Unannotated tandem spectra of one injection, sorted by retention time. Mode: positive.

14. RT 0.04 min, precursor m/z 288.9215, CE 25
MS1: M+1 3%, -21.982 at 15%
(90.9769,100) / (220.9341,56)

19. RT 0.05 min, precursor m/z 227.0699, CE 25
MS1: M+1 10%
(84.9601,48) / (90.9770,100) / (95.0859,2) / (102.9705,7) / (107.0860,2) / (109.1014,2) / (120.9807,3) / (125.0960,3) /
(125.9862,22) / (143.9966,40) / (145.0169,4) / (158.9638,17) / (162.0066,6) / (163.0026,2) / (163.0275,13) / (167.0121,7) /
(181.0382,3) / (186.0430,5) / (189.1124,2) / (191.1071,3)

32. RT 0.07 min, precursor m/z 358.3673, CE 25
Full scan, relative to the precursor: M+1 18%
(80.9482,1) / (90.9770,4) / (152.9471,1) / (161.0187,1) / (204.9550,1) / (220.9325,2) / (221.9385,1) / (222.9400,1) /
(235.1727,1) / (274.9715,1) / (298.8759,6) / (358.3674,100)

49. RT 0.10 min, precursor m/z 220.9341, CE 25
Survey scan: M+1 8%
(90.9769,100)

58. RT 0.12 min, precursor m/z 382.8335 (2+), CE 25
(75.1867,3) / (78.5237,4) / (80.7908,3) / (80.9482,7) / (85.1016,4) / (90.9770,15) / (95.0857,5) / (127.1104,3) /
(184.8891,16) / (216.8301,3) / (246.8595,22) / (246.9454,8) / (264.8695,15) / (287.8835,3) / (314.8462,100) / (336.7649,3) /
(355.8712,4)

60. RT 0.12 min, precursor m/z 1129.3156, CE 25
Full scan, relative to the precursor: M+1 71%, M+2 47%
(90.9770,35) / (167.0550,27) / (214.9003,34) / (221.0839,23) / (225.0428,47) / (239.0946,89) / (281.0504,22) / (299.0615,79) /
(300.0605,33) / (304.3333,19) / (355.0688,100) / (356.0701,35) / (359.0273,69) / (360.0273,35) / (430.0836,19)

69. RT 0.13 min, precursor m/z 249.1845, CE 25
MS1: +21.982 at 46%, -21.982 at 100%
(95.0854,11) / (107.0851,12) / (109.1013,18) / (118.9724,8) / (119.0854,15) / (121.1006,10) / (123.0799,8) / (133.1006,15) /
(135.1166,14) / (145.1000,8) / (147.1163,18) / (149.0951,8) / (151.0746,9) / (158.9735,8) / (161.0963,10) / (161.1317,9) /
(164.9200,12) / (174.1003,9) / (180.8920,9) / (189.1637,15) / (203.1790,11) / (213.1628,17) / (226.9245,9) / (231.1385,10) /
(231.1726,11) / (238.8984,8) / (249.1872,100)

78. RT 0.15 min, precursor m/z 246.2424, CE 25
(84.9600,11) / (90.9770,5) / (102.9702,2) / (123.0803,2) / (125.9862,4) / (143.9964,7) / (146.9124,3) / (151.0751,4) /
(163.0279,8) / (164.9228,7) / (167.0121,1) / (169.0850,9) / (178.9019,4) / (178.9580,2) / (186.0436,2) / (187.0961,13) /
(217.8811,1) / (229.1060,1) / (229.1434,3) / (240.9095,2) / (246.2429,100)

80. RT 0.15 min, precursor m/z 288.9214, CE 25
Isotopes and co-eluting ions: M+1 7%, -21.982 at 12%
(90.9769,100) / (220.9341,59)

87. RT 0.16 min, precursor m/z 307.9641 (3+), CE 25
(90.9770,100) / (94.9439,12) / (117.8394,11) / (202.8956,30) / (215.2650,18) / (220.9051,85) / (226.8925,45) / (240.6356,10) /
(243.9208,77) / (244.9032,50) / (258.8924,18) / (262.8879,13) / (266.9280,34) / (267.9219,14) / (284.9377,46) / (285.0101,27) /
(290.2121,24) / (290.2461,13) / (315.3026,12)

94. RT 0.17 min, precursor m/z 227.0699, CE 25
(84.9601,37) / (90.9769,100) / (102.9704,6) / (125.0963,2) / (125.9862,19) / (143.9966,30) / (145.0176,2) / (158.9638,16) /
(162.0070,4) / (163.0272,9) / (167.0126,6) / (186.0435,4) / (189.1125,2) / (191.1060,2)

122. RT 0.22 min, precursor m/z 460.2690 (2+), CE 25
(80.9481,19) / (82.9454,7) / (84.1252,4) / (90.9770,39) / (107.9667,7) / (119.0855,78) / (133.0859,6) / (135.0803,20) /
(158.9638,6) / (178.2017,4) / (180.7105,5) / (194.9347,6) / (232.9285,9) / (256.9064,9) / (262.9219,15) / (274.9166,4) /
(278.8936,12) / (281.1375,11) / (282.9048,9) / (288.9214,5) / (297.8328,4) / (324.8924,100) / (342.9041,10) / (350.8900,8) /
(352.8386,8) / (378.8601,8) / (392.8793,51) / (415.2097,18) / (425.3266,7) / (542.6246,5) / (573.5422,5) / (614.0459,5) /
(750.1384,5) / (861.1829,5)

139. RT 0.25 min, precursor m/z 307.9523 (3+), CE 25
(89.2492,14) / (90.9770,96) / (93.8169,14) / (99.8834,16) / (139.1442,21) / (202.8951,25) / (216.1349,25) / (220.9062,100) /
(225.9130,25) / (226.8927,70) / (234.5122,17) / (238.9156,27) / (242.9085,33) / (243.9214,97) / (244.9038,40) / (258.8945,43) /
(266.9283,73) / (267.9192,18) / (284.9377,65) / (285.0091,34) / (290.2124,21) / (305.2218,19) / (307.9528,26) / (870.8042,17)

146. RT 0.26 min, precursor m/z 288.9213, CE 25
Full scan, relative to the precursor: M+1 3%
(90.9769,100) / (220.9340,59)

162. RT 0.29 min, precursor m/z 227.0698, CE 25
(84.9600,30) / (90.9769,100) / (102.9704,5) / (125.9862,14) / (143.9965,22) / (158.9638,16) / (162.0074,3) / (163.0272,7) /
(167.0125,5) / (186.0429,3)

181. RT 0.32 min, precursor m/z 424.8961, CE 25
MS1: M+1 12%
(80.9482,3) / (89.0597,2) / (90.9769,54) / (96.9223,4) / (133.0857,2) / (158.9644,3) / (220.9341,100) / (226.9516,4) /
(288.9214,74) / (328.8642,3) / (356.8488,5) / (374.8599,4) / (378.8401,3)

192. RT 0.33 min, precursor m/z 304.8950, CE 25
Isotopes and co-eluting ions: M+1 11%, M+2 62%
(80.9483,12) / (90.9770,100) / (95.0856,6) / (106.9507,54) / (164.9198,10) / (175.0330,6) / (214.7558,6) / (222.9000,7) /
(236.9070,15) / (240.9117,9) / (258.8832,17) / (287.1649,9)

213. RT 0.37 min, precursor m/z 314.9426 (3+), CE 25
(77.9914,5) / (80.9482,20) / (90.9769,31) / (99.1908,5) / (121.1022,6) / (139.1114,17) / (149.0963,8) / (164.9196,7) /
(167.1067,7) / (178.9568,5) / (184.8883,52) / (185.1160,11) / (188.8989,4) / (203.1274,98) / (216.4272,9) / (224.9205,7) /
(232.8906,13) / (232.9239,7) / (246.8591,68) / (246.9453,21) / (250.9004,71) / (252.2393,6) / (258.9380,6) / (259.1901,53) /
(264.8696,66) / (268.9105,100) / (273.9155,10) / (280.2344,26) / (286.9238,10) / (287.8864,15) / (291.9298,11) / (298.2451,23) /
(306.9146,5) / (338.9993,5) / (769.9404,5) / (800.3205,6)

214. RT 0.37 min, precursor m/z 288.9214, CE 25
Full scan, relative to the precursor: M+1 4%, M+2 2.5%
(90.9769,100) / (220.9340,60)

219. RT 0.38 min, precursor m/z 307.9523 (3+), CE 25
(83.0853,17) / (90.9768,72) / (118.0700,18) / (123.6063,19) / (192.1387,23) / (202.8959,40) / (204.1515,20) / (217.3930,17) /
(220.9061,95) / (225.9103,20) / (226.8919,100) / (243.9227,100) / (244.9034,71) / (256.5089,19) / (258.8922,33) / (262.8876,28) /
(266.9283,72) / (267.9189,20) / (273.1315,20) / (284.9364,85) / (285.0081,28) / (290.2122,28) / (295.9551,19) / (307.9562,38) /
(452.5612,21) / (599.6391,19)

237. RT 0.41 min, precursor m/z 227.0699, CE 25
(84.9601,28) / (90.9769,100) / (102.9705,4) / (125.0961,3) / (125.9862,14) / (143.9966,21) / (158.9637,18) / (162.0072,3) /
(163.0275,6) / (167.0121,4) / (186.0432,2) / (191.1059,2)

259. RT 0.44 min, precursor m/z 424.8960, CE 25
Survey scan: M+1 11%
(80.9483,3) / (90.9769,52) / (95.0857,4) / (96.9221,3) / (113.0600,2) / (158.9637,3) / (164.9198,2) / (220.9340,100) /
(226.9518,4) / (239.1497,2) / (288.9213,68) / (294.8780,2) / (328.8623,4) / (356.8490,6) / (374.8599,5) / (378.8393,3) /
(402.0110,2)

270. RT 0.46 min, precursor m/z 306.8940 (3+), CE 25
(90.9770,100) / (158.9633,8) / (216.8988,8) / (238.9067,20) / (246.8597,2) / (260.8887,9) / (264.8698,3) / (266.8914,5) /
(289.1776,8)

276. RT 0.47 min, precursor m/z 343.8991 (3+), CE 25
(78.8711,15) / (80.9479,17) / (81.0313,14) / (81.7693,14) / (89.0599,30) / (90.9769,22) / (93.8433,16) / (102.3238,15) /
(103.0375,17) / (124.1358,14) / (129.2760,16) / (133.0855,67) / (152.9462,36) / (170.9587,30) / (172.8825,17) / (177.1116,23) /
(209.0977,16) / (216.2267,17) / (217.8958,19) / (263.2368,18) / (279.9544,28) / (320.9024,30) / (327.2028,100) / (338.9152,27) /
(387.2726,17)

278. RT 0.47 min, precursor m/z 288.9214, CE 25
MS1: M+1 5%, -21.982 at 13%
(90.9769,100) / (220.9341,59)

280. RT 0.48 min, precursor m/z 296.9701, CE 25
(80.9481,10) / (81.0704,4) / (83.0859,3) / (85.1014,2) / (90.9770,10) / (95.0857,7) / (98.9192,4) / (100.0760,4) /
(107.0857,3) / (109.1016,5) / (121.1012,5) / (123.1174,2) / (135.1167,3) / (141.1273,3) / (169.1584,3) / (183.1740,4) /
(186.9220,4) / (204.9331,4) / (214.9170,20) / (232.9276,100) / (233.2265,3) / (243.2101,5) / (250.9382,62) / (251.2366,5) /
(255.9434,16) / (256.2629,11) / (261.2202,8) / (273.9540,7) / (274.9748,4) / (279.2310,33) / (279.2646,2) / (292.9853,3)

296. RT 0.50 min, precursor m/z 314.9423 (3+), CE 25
(80.9482,8) / (90.9770,20) / (121.1010,4) / (125.6410,4) / (139.1116,13) / (149.0954,5) / (163.6536,4) / (164.9204,8) /
(166.8265,3) / (172.7322,3) / (184.8892,28) / (185.1166,9) / (203.1273,61) / (206.9106,5) / (214.8383,4) / (214.8580,7) /
(220.8045,3) / (224.9212,8) / (232.8897,12) / (232.9228,4) / (242.9333,4) / (246.8588,41) / (246.9455,13) / (250.9006,77) /
(256.5829,4) / (259.1901,38) / (264.8692,40) / (268.8788,7) / (268.9109,100) / (273.9170,11) / (280.2363,17) / (287.8858,8) /
(291.9266,15) / (298.2459,18) / (310.9602,4) / (878.0128,4)

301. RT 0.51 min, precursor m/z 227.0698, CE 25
(84.9601,29) / (90.9770,100) / (102.9704,4) / (125.0963,2) / (125.9863,14) / (143.9967,23) / (158.9638,16) / (162.0071,4) /
(163.0274,7) / (167.0124,5) / (186.0434,3)

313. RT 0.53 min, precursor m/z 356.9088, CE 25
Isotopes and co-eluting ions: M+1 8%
(90.9770,60) / (158.9634,3) / (220.9341,100) / (226.9516,3) / (261.9599,2) / (288.9214,47) / (328.8625,4)

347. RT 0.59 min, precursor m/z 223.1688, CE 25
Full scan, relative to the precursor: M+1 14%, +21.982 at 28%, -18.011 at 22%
(81.0703,16) / (85.0656,8) / (85.1014,8) / (90.9769,23) / (93.0700,10) / (95.0859,21) / (97.0080,12) / (97.0650,10) /
(99.0805,10) / (107.0857,17) / (109.1014,17) / (113.0961,10) / (121.1008,23) / (131.0858,11) / (133.1012,13) / (135.0803,14) /
(135.1163,10) / (141.9579,9) / (145.1008,10) / (147.1169,9) / (149.0961,12) / (155.1425,10) / (158.9718,12) / (159.1165,8) /
(159.9691,14) / (163.1115,9) / (163.1475,11) / (164.9191,11) / (177.1633,8) / (182.9010,11) / (187.1479,23) / (200.9717,13) /
(205.1220,16) / (205.1572,25) / (214.2544,10) / (223.1675,100)

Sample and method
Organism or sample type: Homo sapiens
Instrument: ABI Sciex 6600 TripleTOF
Study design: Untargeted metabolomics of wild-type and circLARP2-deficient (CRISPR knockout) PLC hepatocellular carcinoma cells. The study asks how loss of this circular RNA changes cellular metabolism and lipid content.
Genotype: circLARP2 knockout
Strain: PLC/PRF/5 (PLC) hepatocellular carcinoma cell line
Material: Cultured cells
Run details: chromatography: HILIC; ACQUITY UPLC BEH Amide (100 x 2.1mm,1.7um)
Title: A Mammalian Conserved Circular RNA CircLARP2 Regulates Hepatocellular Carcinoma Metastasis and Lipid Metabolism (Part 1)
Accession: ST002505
